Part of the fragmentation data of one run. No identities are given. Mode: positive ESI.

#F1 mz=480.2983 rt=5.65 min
95.0837|35; 97.0999|32; 107.0680|14; 107.0848|19; 109.0997|37
111.1144|16; 119.0861|15; 121.0647|15; 121.1000|35; 123.1152|29
124.0131|19; 135.1177|38; 137.0951|31; 149.0968|48; 149.1329|42
155.0133|44; 163.1172|14; 164.0880|20; 165.0906|999; 165.1672|17
166.0941|129; 167.1428|19; 179.1069|21; 189.1582|16; 191.1849|19
203.1022|23; 205.1237|75; 206.1279|14; 217.1952|13; 247.2433|29
265.2535|16; 266.2555|15; 308.2926|49; 339.2889|620; 340.2929|141
443.3543|23

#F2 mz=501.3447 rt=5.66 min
98.9818|64; 104.1032|379; 105.1048|148; 125.0020|131; 132.1077|51
164.0121|69; 166.0647|64; 178.1751|51; 184.0225|53; 184.0712|999
185.0747|819; 186.0782|469; 188.0824|63; 191.1446|53; 203.0678|84
204.0695|101; 204.1318|67; 215.9617|69; 222.1175|53; 259.1098|50
277.1557|50; 313.2733|107; 314.2825|66; 315.2682|55; 331.2179|53
334.2425|80; 335.2544|90; 336.2669|52; 337.2717|432; 338.2743|94
339.2911|89; 340.3022|61; 497.3530|65; 498.3309|260; 499.3414|538
499.3656|589

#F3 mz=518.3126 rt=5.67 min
86.0934|25; 104.1050|346; 105.0669|30; 105.1079|30; 120.0833|24
145.0525|23; 146.9819|291; 156.1381|205; 157.1451|34; 165.0528|31
169.9747|24; 184.0717|119; 185.1400|24; 197.0851|28; 216.9768|33
254.9941|40; 286.0264|148; 287.0280|30; 288.0183|47; 297.1653|37
313.2723|297; 314.2793|99; 318.0507|40; 334.9577|25; 364.0954|57
459.2497|999; 460.2505|254; 461.2579|28; 478.3251|30; 479.2641|21
479.3239|27; 482.2902|22; 483.3073|20; 515.3724|80; 516.3433|21
516.3728|51

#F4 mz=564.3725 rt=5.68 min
84.0752|65; 107.0845|82; 112.0720|41; 121.1010|81; 123.1194|34
124.1049|34; 126.0903|50; 129.1010|999; 130.1059|47; 135.1163|36
137.1319|79; 149.1307|40; 153.1033|162; 162.1144|44; 163.1436|44
171.1125|341; 184.0722|40; 189.1199|62; 190.9547|48; 221.1164|35
228.9778|48; 246.9938|51; 251.1503|58; 252.2694|31; 275.1182|42
292.1286|387; 293.1267|63; 320.2298|32; 449.1960|73; 467.2055|79
480.3158|62; 483.2865|31; 491.2513|32; 497.3227|50; 498.3200|85
523.2202|40

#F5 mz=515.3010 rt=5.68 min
86.0962|102; 104.1073|609; 112.0396|68; 146.9796|228; 156.1374|79
175.1029|86; 175.1415|68; 181.0852|73; 184.0738|82; 186.1083|84
193.0868|65; 219.1395|71; 240.1037|144; 253.1003|92; 267.1136|66
313.2752|348; 399.2541|64; 450.2032|66; 459.1549|70; 459.2490|999
478.2710|69; 478.3358|81; 479.3138|76; 482.2879|80; 496.3344|85
499.3363|108; 513.3301|288

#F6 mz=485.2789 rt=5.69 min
95.0841|24; 97.0989|12; 98.9828|100; 109.0986|26; 137.1292|11
155.0098|109; 173.0212|66; 229.0478|17; 239.2368|46; 257.2463|26
313.2732|999; 314.2755|226; 315.2806|27

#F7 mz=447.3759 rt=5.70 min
93.0655|10; 95.0816|19; 109.1028|13; 121.1007|43; 133.1006|28
135.0773|24; 137.1329|15; 147.1176|12; 149.0952|999; 150.1003|101
151.0775|18; 161.1405|11; 162.1011|10; 163.1084|26; 163.1465|13
165.0917|11; 166.0927|19; 171.1164|13; 174.1040|43; 175.1103|183
176.1180|20; 176.1396|11; 187.1102|24; 189.1262|813; 190.1316|112
191.1330|20; 199.0983|15; 201.1289|12; 201.1647|13; 202.1310|16
203.1434|160; 213.1293|13; 219.0778|12; 220.0372|12; 326.2698|14
411.3566|39

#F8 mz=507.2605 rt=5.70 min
95.0839|67; 104.1084|66; 115.0377|59; 135.0799|37; 145.0990|43
165.0926|61; 176.9919|501; 184.0745|64; 189.1292|53; 191.0356|39
194.9644|44; 195.0024|999; 196.0069|33; 241.1204|34; 246.9844|45
251.0341|47; 257.2453|53; 269.0364|181; 313.2737|646; 314.2765|150
337.2193|31; 353.2656|109; 359.2982|38; 364.9733|40; 415.2250|139
416.2360|35; 433.2308|72; 435.2357|33; 449.1937|31; 489.2503|45
490.3479|38; 504.3891|58; 505.3531|52; 507.2674|569

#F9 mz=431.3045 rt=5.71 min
93.0692|24; 105.0692|28; 106.0490|146; 109.0986|28; 116.0310|67
119.0845|30; 121.1015|39; 135.1142|39; 145.0594|173; 145.1001|29
147.1153|61; 149.0960|999; 149.1321|46; 150.0979|136; 159.1154|32
161.1319|54; 163.0714|38; 173.1321|30; 174.1043|77; 175.1131|165
177.0904|103; 187.1463|35; 189.1264|538; 190.1311|104; 191.1377|26
201.1314|24; 203.1434|108; 204.1422|26; 233.2254|29; 251.2377|28
255.2107|104; 269.1897|31; 273.2186|69; 280.2622|94; 299.2334|28
429.2946|26

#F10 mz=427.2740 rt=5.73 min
77.0383|24; 105.0714|57; 107.0827|26; 108.0887|29; 109.0995|40
135.0806|23; 145.0977|21; 147.1159|77; 149.0962|999; 150.0958|82
157.1034|19; 161.1392|26; 163.1448|23; 165.0903|42; 173.1314|19
174.1038|80; 175.1096|144; 175.1435|21; 177.1205|22; 181.1231|19
187.1079|29; 187.1485|26; 189.1272|474; 190.1303|38; 191.1006|21
201.1300|20; 203.1433|84; 217.1544|25; 241.1619|20; 296.2893|21
301.2375|24; 315.2398|60; 411.2932|24; 411.3607|63

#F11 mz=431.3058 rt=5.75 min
95.0845|45; 106.0484|111; 109.0996|78; 121.0987|67; 135.1152|79
145.0604|110; 145.1013|102; 147.1152|61; 149.0955|999; 150.0995|131
157.1015|74; 159.1196|67; 161.1314|68; 165.1284|47; 173.0962|46
174.1042|88; 175.1119|112; 177.0940|45; 185.1289|48; 187.1460|57
188.1201|58; 189.0976|70; 189.1272|885; 190.1295|158; 199.1462|47
203.1403|131; 204.1443|62; 227.1800|46; 253.1942|60; 255.2108|72
273.2198|77; 280.2646|81; 289.2104|50; 290.2161|50; 397.3063|125
411.2868|47

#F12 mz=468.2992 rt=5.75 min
75.8932|47; 98.9849|180; 106.0790|48; 121.0997|91; 123.0401|55
131.0898|51; 148.1194|70; 149.0959|879; 150.0966|167; 151.0768|99
155.0085|109; 159.1140|74; 161.0945|45; 173.0634|56; 174.1043|174
175.1121|94; 176.1129|110; 180.1065|43; 189.1277|999; 190.1243|109
191.1039|63; 201.1630|47; 203.1396|116; 217.1727|66; 230.0751|55
256.1323|46; 271.2708|63; 287.1833|51; 313.2740|443; 314.2730|104
327.2907|165; 344.0894|45; 411.3531|76; 448.3510|46; 466.3051|56

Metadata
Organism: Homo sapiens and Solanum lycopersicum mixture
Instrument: maXis
Sample: material: mixture of human serum (NIST SRM 1950), human fecal extracts and tomato seedling extract; serum percent: 0; extract: 70/30 methanol/water, SPE Oasis HLB
Study: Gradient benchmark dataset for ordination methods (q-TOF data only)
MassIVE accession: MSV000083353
